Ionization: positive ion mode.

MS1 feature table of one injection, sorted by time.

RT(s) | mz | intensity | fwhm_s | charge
978 | 682.616 | 1.6e1 | 4 | -
978 | 102.081 | 1.3e1 | 6 | -
978 | 284.921 | 1.1e1 | 6 | -
979 | 646.636 | 4.7e1 | 15 | -
979 | 182.196 | 3.5e1 | 9 | -
979 | 553.553 | 3.2e1 | 5 | -
979 | 357.267 | 3.1e1 | 8 | -
979 | 780.559 | 2.8e1 | 4 | -
979 | 575.542 | 2.7e1 | 7 | -
979 | 512.528 | 2.5e1 | 3 | -
979 | 413.278 | 2.5e1 | 5 | -
979 | 415.307 | 1.7e1 | 3 | -
979 | 507.488 | 1.1e1 | 6 | -
979 | 562.542 | 4.6e1 | 17 | -
979 | 611.621 | 3.1e1 | 4 | -
979 | 385.294 | 2.8e1 | 4 | -
979 | 684.650 | 2.4e1 | 6 | -
979 | 559.504 | 2.2e1 | 9 | -
979 | 355.285 | 1.6e1 | 6 | -
979 | 689.510 | 1.3e1 | 3 | -
980 | 636.651 | 4.9e1 | 5 | 1
980 | 621.620 | 3.1e1 | 6 | -
980 | 600.550 | 3.0e1 | 5 | -
980 | 647.625 | 2.8e1 | 10 | -
980 | 493.459 | 1.7e1 | 5 | -
980 | 601.553 | 2.9e1 | 4 | -
980 | 706.700 | 2.8e1 | 5 | -
980 | 640.586 | 2.6e1 | 3 | -
980 | 661.657 | 1.9e1 | 4 | -
980 | 686.679 | 1.9e1 | 4 | -
980 | 685.660 | 1.8e1 | 3 | -
980 | 751.529 | 1.5e1 | 5 | -
980 | 449.372 | 1.3e1 | 4 | -
981 | 674.662 | 3.9e1 | 14 | -
981 | 560.516 | 2.9e1 | 7 | -
981 | 635.636 | 2.6e1 | 5 | -
981 | 649.650 | 2.6e1 | 11 | -
981 | 692.718 | 2.5e1 | 5 | -
981 | 680.711 | 2.3e1 | 7 | -
981 | 927.244 | 2.0e1 | 7 | -
981 | 613.536 | 1.8e1 | 4 | -
981 | 339.346 | 1.8e1 | 3 | -
981 | 385.299 | 2.3e1 | 3 | -
981 | 223.992 | 2.0e1 | 5 | -
981 | 112.093 | 1.5e1 | 3 | -
981 | 733.748 | 1.0e1 | 5 | -
982 | 406.335 | 3.8e1 | 11 | -
982 | 609.607 | 3.3e1 | 4 | -
982 | 522.501 | 3.1e1 | 7 | -
982 | 591.562 | 3.0e1 | 6 | -
982 | 512.514 | 2.7e1 | 4 | 1
982 | 702.703 | 1.9e1 | 5 | -
982 | 415.316 | 1.6e1 | 4 | -
982 | 672.523 | 1.5e1 | 6 | -
982 | 663.462 | 2.7e1 | 6 | -
982 | 141.988 | 1.7e1 | 5 | -
982 | 506.487 | 1.7e1 | 5 | -
982 | 384.351 | 1.6e1 | 7 | -
982 | 500.533 | 1.6e1 | 5 | -
982 | 639.682 | 1.4e1 | 3 | -
983 | 648.653 | 4.2e1 | 4 | -
983 | 565.563 | 3.3e1 | 3 | -
983 | 644.621 | 3.2e1 | 2 | -
983 | 609.621 | 2.9e1 | 6 | -
983 | 546.508 | 2.7e1 | 5 | -
983 | 619.596 | 2.5e1 | 3 | -
983 | 587.537 | 2.4e1 | 7 | -
983 | 612.549 | 2.4e1 | 3 | -
983 | 525.528 | 2.0e1 | 6 | -
983 | 670.625 | 2.0e1 | 5 | -
983 | 763.534 | 1.9e1 | 4 | -
983 | 705.543 | 1.8e1 | 4 | -
983 | 533.364 | 1.5e1 | 4 | -
983 | 572.510 | 2.9e1 | 6 | -
983 | 654.604 | 2.2e1 | 8 | -
983 | 629.592 | 2.1e1 | 8 | -
983 | 111.524 | 1.6e1 | 5 | -
983 | 170.102 | 1.4e1 | 6 | -
983 | 393.306 | 1.3e1 | 5 | -
984 | 664.685 | 3.6e1 | 7 | -
984 | 579.578 | 3.3e1 | 10 | -
984 | 445.321 | 2.9e1 | 6 | -
984 | 601.556 | 2.6e1 | 3 | -
984 | 490.436 | 1.1e1 | 3 | -
984 | 498.400 | 1.0e1 | 6 | -
984 | 103.959 | 2.7e1 | 27 | -
984 | 523.490 | 2.0e1 | 4 | -
984 | 645.612 | 2.0e1 | 4 | -
984 | 728.703 | 1.7e1 | 5 | -
984 | 484.493 | 1.5e1 | 6 | -
985 | 548.522 | 4.4e1 | 12 | -
985 | 526.531 | 3.8e1 | 6 | -
985 | 567.565 | 3.1e1 | 10 | -
985 | 690.701 | 2.8e1 | 7 | -
985 | 647.650 | 2.3e1 | 6 | -
985 | 569.590 | 2.2e1 | 7 | -
985 | 780.555 | 1.6e1 | 3 | -
985 | 937.597 | 1.4e1 | 3 | -
985 | 102.076 | 1.2e1 | 4 | -
985 | 100.015 | 1.1e1 | 5 | -
985 | 660.639 | 3.6e1 | 8 | 1
985 | 103.962 | 2.6e1 | 8 | -
985 | 637.656 | 2.5e1 | 3 | -
985 | 715.202 | 1.8e1 | 9 | -
985 | 112.521 | 1.3e1 | 7 | -
986 | 621.609 | 3.1e1 | 7 | -
986 | 509.489 | 2.1e1 | 7 | -
986 | 570.601 | 2.0e1 | 6 | -
986 | 339.347 | 2.0e1 | 6 | -
986 | 527.543 | 1.9e1 | 10 | -
986 | 495.475 | 1.1e1 | 5 | -
986 | 602.567 | 4.8e1 | 5 | -
986 | 536.521 | 3.3e1 | 22 | -
986 | 518.469 | 1.9e1 | 4 | -
987 | 642.603 | 2.9e1 | 7 | -
987 | 273.173 | 2.1e1 | 6 | -
987 | 497.491 | 1.4e1 | 4 | -
987 | 336.327 | 1.4e1 | 2 | -
987 | 440.361 | 1.3e1 | 5 | -
987 | 581.588 | 3.9e1 | 11 | -
987 | 644.616 | 3.5e1 | 5 | -
987 | 676.680 | 3.3e1 | 3 | -
987 | 628.580 | 3.0e1 | 5 | -
987 | 690.686 | 2.8e1 | 10 | -
987 | 692.707 | 2.4e1 | 3 | -
988 | 646.625 | 4.1e1 | 5 | -
988 | 522.506 | 3.1e1 | 16 | -
988 | 525.519 | 2.3e1 | 6 | -
988 | 541.554 | 2.0e1 | 6 | -
988 | 542.570 | 2.0e1 | 6 | -
988 | 751.534 | 1.9e1 | 4 | -
988 | 524.524 | 4.4e1 | 9 | -
988 | 182.196 | 3.8e1 | 5 | -
988 | 313.241 | 3.2e1 | 6 | -
988 | 749.553 | 3.2e1 | 6 | -
988 | 642.616 | 2.1e1 | 4 | -
988 | 545.474 | 1.8e1 | 4 | -
988 | 708.500 | 1.4e1 | 6 | -
988 | 327.253 | 1.3e1 | 6 | -
989 | 650.661 | 4.1e1 | 11 | -
989 | 662.648 | 3.8e1 | 7 | -
989 | 577.563 | 3.3e1 | 7 | -
989 | 401.296 | 3.2e1 | 5 | -
989 | 510.502 | 3.1e1 | 6 | -
989 | 672.644 | 2.8e1 | 3 | -
989 | 355.284 | 2.4e1 | 4 | -
989 | 744.589 | 2.1e1 | 4 | -
989 | 763.534 | 2.0e1 | 7 | -
989 | 519.465 | 1.8e1 | 3 | -
989 | 693.709 | 1.6e1 | 4 | -
989 | 636.656 | 4.8e1 | 8 | -
989 | 579.562 | 3.3e1 | 6 | -
989 | 520.486 | 3.2e1 | 5 | -
989 | 413.279 | 3.1e1 | 8 | -
989 | 600.541 | 3.0e1 | 4 | -
989 | 611.634 | 2.5e1 | 3 | -
989 | 102.128 | 2.3e1 | 3 | -
989 | 407.341 | 2.1e1 | 4 | -
989 | 112.090 | 2.1e1 | 15 | -
989 | 716.699 | 1.9e1 | 5 | -
989 | 528.564 | 1.6e1 | 4 | -
990 | 652.656 | 4.2e1 | 3 | -
990 | 540.543 | 4.0e1 | 4 | -
990 | 551.538 | 3.3e1 | 5 | -
990 | 678.696 | 3.3e1 | 3 | -
990 | 575.532 | 2.9e1 | 6 | -
990 | 561.516 | 2.4e1 | 5 | -
990 | 498.502 | 2.1e1 | 10 | -
990 | 577.402 | 1.9e1 | 2 | -
990 | 937.598 | 1.3e1 | 4 | -
990 | 650.669 | 4.3e1 | 6 | -
990 | 602.566 | 3.7e1 | 6 | -
990 | 574.539 | 3.6e1 | 14 | -
990 | 573.514 | 3.1e1 | 5 | -
990 | 539.528 | 3.0e1 | 7 | -
990 | 686.658 | 2.5e1 | 11 | -
990 | 626.663 | 2.2e1 | 6 | -
990 | 523.507 | 1.9e1 | 8 | -
990 | 136.026 | 1.8e1 | 10 | -
990 | 627.553 | 1.1e1 | 4 | -
991 | 634.628 | 4.5e1 | 6 | -
991 | 624.646 | 4.4e1 | 7 | -
991 | 626.214 | 3.5e1 | 7 | -
991 | 574.547 | 2.9e1 | 4 | -
991 | 671.591 | 2.1e1 | 3 | -
991 | 224.000 | 1.6e1 | 4 | -
991 | 715.197 | 1.5e1 | 3 | -
991 | 557.493 | 1.5e1 | 6 | -
991 | 513.526 | 9.1e0 | 4 | -
991 | 393.307 | 1.4e1 | 4 | -
991 | 705.710 | 1.3e1 | 3 | -
992 | 581.585 | 3.4e1 | 4 | -
992 | 607.609 | 3.1e1 | 17 | -
992 | 617.587 | 3.0e1 | 4 | -
992 | 577.550 | 2.4e1 | 4 | -
992 | 532.479 | 2.1e1 | 4 | -
992 | 649.649 | 1.9e1 | 5 | -
992 | 497.489 | 1.1e1 | 3 | -
992 | 632.620 | 4.9e1 | 5 | -
992 | 554.566 | 4.6e1 | 11 | -
992 | 662.660 | 4.3e1 | 12 | -
992 | 690.703 | 3.0e1 | 4 | -
992 | 600.558 | 2.0e1 | 3 | -
992 | 111.522 | 1.8e1 | 8 | -
992 | 684.648 | 1.4e1 | 5 | -
992 | 675.559 | 1.2e1 | 4 | -
993 | 610.620 | 4.1e1 | 10 | -
993 | 605.576 | 3.5e1 | 3 | -
993 | 563.532 | 3.2e1 | 4 | -
993 | 652.681 | 2.8e1 | 12 | -
993 | 674.656 | 2.5e1 | 5 | -
993 | 587.532 | 2.4e1 | 6 | -
993 | 415.309 | 1.9e1 | 6 | -
993 | 572.525 | 1.6e1 | 4 | -
993 | 338.346 | 4.9e1 | 4 | -
993 | 630.588 | 3.5e1 | 6 | -
993 | 550.549 | 3.4e1 | 4 | -
993 | 313.240 | 3.2e1 | 5 | -
993 | 619.598 | 3.1e1 | 4 | -
993 | 666.709 | 3.1e1 | 7 | -
993 | 680.706 | 2.7e1 | 3 | -
993 | 496.486 | 2.7e1 | 5 | -
994 | 313.246 | 2.5e1 | 4 | -
994 | 139.989 | 2.0e1 | 9 | -
994 | 494.467 | 1.8e1 | 4 | -
994 | 570.609 | 1.5e1 | 4 | -
994 | 614.207 | 1.4e1 | 6 | -
994 | 562.533 | 3.8e1 | 7 | -
994 | 593.582 | 3.2e1 | 8 | -
994 | 526.537 | 3.2e1 | 19 | -
994 | 637.660 | 2.0e1 | 6 | -
994 | 627.222 | 1.5e1 | 6 | -
994 | 665.499 | 1.3e1 | 6 | -
995 | 406.337 | 4.5e1 | 10 | -
995 | 660.646 | 4.5e1 | 8 | -
995 | 565.558 | 3.6e1 | 5 | -
995 | 579.563 | 3.5e1 | 7 | -
995 | 357.271 | 3.3e1 | 3 | -
995 | 612.513 | 3.2e1 | 5 | -
995 | 609.613 | 2.8e1 | 9 | -
995 | 591.582 | 2.7e1 | 8 | -
995 | 525.516 | 2.2e1 | 6 | -
995 | 129.991 | 1.3e1 | 7 | -
995 | 145.962 | 1.0e1 | 4 | -
995 | 158.968 | 9.1e0 | 5 | -
995 | 618.595 | 4.4e1 | 6 | -
995 | 610.631 | 4.1e1 | 5 | -
995 | 597.634 | 2.3e1 | 4 | -
995 | 341.271 | 2.2e1 | 8 | -
995 | 124.090 | 1.6e1 | 3 | -
995 | 136.025 | 1.4e1 | 16 | -
995 | 105.959 | 1.2e1 | 7 | -
996 | 591.564 | 3.3e1 | 9 | -
996 | 540.561 | 2.9e1 | 6 | -
996 | 631.581 | 2.6e1 | 4 | -
996 | 641.595 | 2.1e1 | 4 | -
996 | 763.522 | 1.9e1 | 5 | -
996 | 684.669 | 1.6e1 | 3 | -
996 | 552.551 | 4.6e1 | 11 | -
996 | 646.631 | 4.2e1 | 9 | -
996 | 664.690 | 3.5e1 | 4 | -
996 | 313.240 | 3.2e1 | 5 | -
996 | 674.664 | 3.2e1 | 14 | -
996 | 602.576 | 2.9e1 | 3 | -
996 | 601.547 | 2.7e1 | 13 | -
996 | 102.092 | 2.2e1 | 4 | -
996 | 527.552 | 1.7e1 | 4 | -
996 | 440.367 | 1.5e1 | 7 | -
996 | 486.503 | 1.1e1 | 5 | -
996 | 468.386 | 9.1e0 | 6 | -
997 | 628.584 | 2.7e1 | 5 | -
997 | 535.505 | 2.3e1 | 5 | -
997 | 528.423 | 2.1e1 | 6 | -
997 | 751.524 | 2.0e1 | 11 | -
997 | 707.491 | 2.0e1 | 7 | -
997 | 718.719 | 1.9e1 | 5 | -
997 | 380.343 | 1.2e1 | 6 | -
997 | 710.658 | 1.0e1 | 5 | -
997 | 622.628 | 4.4e1 | 6 | -
997 | 644.609 | 3.2e1 | 4 | -
997 | 551.525 | 3.2e1 | 4 | -
997 | 485.388 | 3.0e1 | 7 | -
997 | 690.706 | 2.8e1 | 4 | -
997 | 510.507 | 2.5e1 | 8 | -
997 | 688.675 | 2.3e1 | 9 | -
997 | 487.375 | 2.3e1 | 7 | -
997 | 547.500 | 2.1e1 | 5 | -
997 | 598.631 | 1.9e1 | 4 | -
997 | 559.506 | 1.6e1 | 6 | -
997 | 533.364 | 1.5e1 | 4 | -
997 | 689.699 | 1.5e1 | 5 | -
997 | 500.525 | 1.5e1 | 2 | -
997 | 402.299 | 9.3e0 | 3 | -
998 | 441.359 | 2.5e1 | 4 | -
998 | 558.499 | 2.4e1 | 6 | -
998 | 619.613 | 2.3e1 | 7 | -
998 | 598.514 | 1.5e1 | 5 | -
998 | 497.497 | 1.0e1 | 5 | -
998 | 625.557 | 2.3e1 | 7 | -
998 | 583.596 | 2.3e1 | 4 | -
998 | 587.513 | 2.2e1 | 3 | -
998 | 184.991 | 2.0e1 | 11 | -
998 | 626.557 | 1.8e1 | 5 | -
998 | 629.584 | 1.6e1 | 6 | -
998 | 542.566 | 1.4e1 | 8 | -
998 | 541.559 | 1.4e1 | 5 | -
999 | 591.572 | 3.1e1 | 8 | -
999 | 574.538 | 2.9e1 | 4 | -
999 | 422.330 | 2.3e1 | 4 | -
999 | 537.514 | 2.1e1 | 3 | -
999 | 635.626 | 2.0e1 | 4 | -
999 | 615.561 | 2.0e1 | 3 | -
999 | 643.597 | 1.8e1 | 7 | -
999 | 509.485 | 1.6e1 | 5 | -
1000 | 523.496 | 2.0e1 | 4 | -
1000 | 612.538 | 1.8e1 | 3 | -
1000 | 556.592 | 1.6e1 | 6 | -
1000 | 250.183 | 1.3e1 | 3 | -
1000 | 481.453 | 1.0e1 | 4 | -
1000 | 633.624 | 2.4e1 | 12 | -
1001 | 399.308 | 2.8e1 | 5 | -
1001 | 331.216 | 1.8e1 | 6 | -
1001 | 149.938 | 1.2e1 | 13 | -
1001 | 517.465 | 1.0e1 | 8 | -
1001 | 445.323 | 3.7e1 | 5 | -
1001 | 630.591 | 3.1e1 | 3 | -
1001 | 627.564 | 2.0e1 | 6 | -
1001 | 665.688 | 1.9e1 | 7 | -
1001 | 610.181 | 1.9e1 | 4 | -
1001 | 649.661 | 1.7e1 | 6 | -
1001 | 514.532 | 1.3e1 | 6 | -
1002 | 562.540 | 3.7e1 | 5 | -
1002 | 581.578 | 3.3e1 | 3 | -
1002 | 521.491 | 1.7e1 | 6 | -
1002 | 141.004 | 1.1e1 | 4 | -
1002 | 565.548 | 3.6e1 | 6 | -
1002 | 524.516 | 3.5e1 | 6 | -
1002 | 372.319 | 2.6e1 | 3 | -
1002 | 546.503 | 2.2e1 | 7 | -
1002 | 689.670 | 2.2e1 | 6 | -
1002 | 139.993 | 1.6e1 | 9 | -
1002 | 500.530 | 1.1e1 | 4 | -
1003 | 512.527 | 2.0e1 | 3 | -
1003 | 533.478 | 1.8e1 | 5 | -
1003 | 719.557 | 1.5e1 | 3 | -
1003 | 143.968 | 1.4e1 | 3 | -
1003 | 715.216 | 1.0e1 | 4 | -
1003 | 646.640 | 4.9e1 | 6 | -
1003 | 580.591 | 4.8e1 | 5 | -
1003 | 554.568 | 4.0e1 | 11 | -
1003 | 553.551 | 2.8e1 | 10 | -
1003 | 625.649 | 2.3e1 | 9 | -
1003 | 570.483 | 2.3e1 | 4 | -
1003 | 668.600 | 2.1e1 | 6 | -
1003 | 440.363 | 2.0e1 | 4 | -
1003 | 170.101 | 1.7e1 | 4 | -
1003 | 541.570 | 1.5e1 | 4 | -
1004 | 634.637 | 4.9e1 | 9 | -
1004 | 588.552 | 4.2e1 | 8 | -
1004 | 532.491 | 3.1e1 | 5 | -
1004 | 496.480 | 2.9e1 | 6 | -
1004 | 217.108 | 2.6e1 | 4 | -
1004 | 672.638 | 2.3e1 | 8 | -
1004 | 587.536 | 2.3e1 | 5 | -
1004 | 629.565 | 2.3e1 | 3 | -
1004 | 730.706 | 1.7e1 | 2 | -
1004 | 341.275 | 1.6e1 | 4 | -
1004 | 696.646 | 1.5e1 | 5 | -
1004 | 461.386 | 1.0e1 | 5 | -
1004 | 749.526 | 9.6e0 | 3 | -
1004 | 648.642 | 4.9e1 | 24 | -
1004 | 676.684 | 3.0e1 | 6 | -
1004 | 615.573 | 2.4e1 | 5 | -
1004 | 595.609 | 2.2e1 | 5 | -
1004 | 611.633 | 2.1e1 | 7 | -
1004 | 591.399 | 1.6e1 | 4 | -
1004 | 102.098 | 1.3e1 | 6 | -
1004 | 304.988 | 1.2e1 | 6 | -
1005 | 392.299 | 3.7e1 | 5 | -
1005 | 644.614 | 3.6e1 | 6 | -
1005 | 551.548 | 2.5e1 | 4 | -
1005 | 573.517 | 2.3e1 | 4 | -
1005 | 651.677 | 1.9e1 | 8 | -
1005 | 524.522 | 3.7e1 | 7 | -
1005 | 635.634 | 3.7e1 | 4 | -
1005 | 563.525 | 2.8e1 | 7 | -
1005 | 679.685 | 1.8e1 | 5 | -
1006 | 510.504 | 3.6e1 | 11 | -
1006 | 658.636 | 3.5e1 | 14 | -
1006 | 603.559 | 3.0e1 | 5 | -
1006 | 445.316 | 2.6e1 | 5 | -
1006 | 597.623 | 2.5e1 | 5 | -
1006 | 686.648 | 2.3e1 | 5 | -
1006 | 533.371 | 1.5e1 | 4 | -
1006 | 658.524 | 1.4e1 | 5 | -
1006 | 616.578 | 3.7e1 | 7 | -
1006 | 605.577 | 3.6e1 | 6 | -
1006 | 574.545 | 3.2e1 | 6 | -
1006 | 521.478 | 1.9e1 | 7 | -
1006 | 719.541 | 1.8e1 | 3 | -
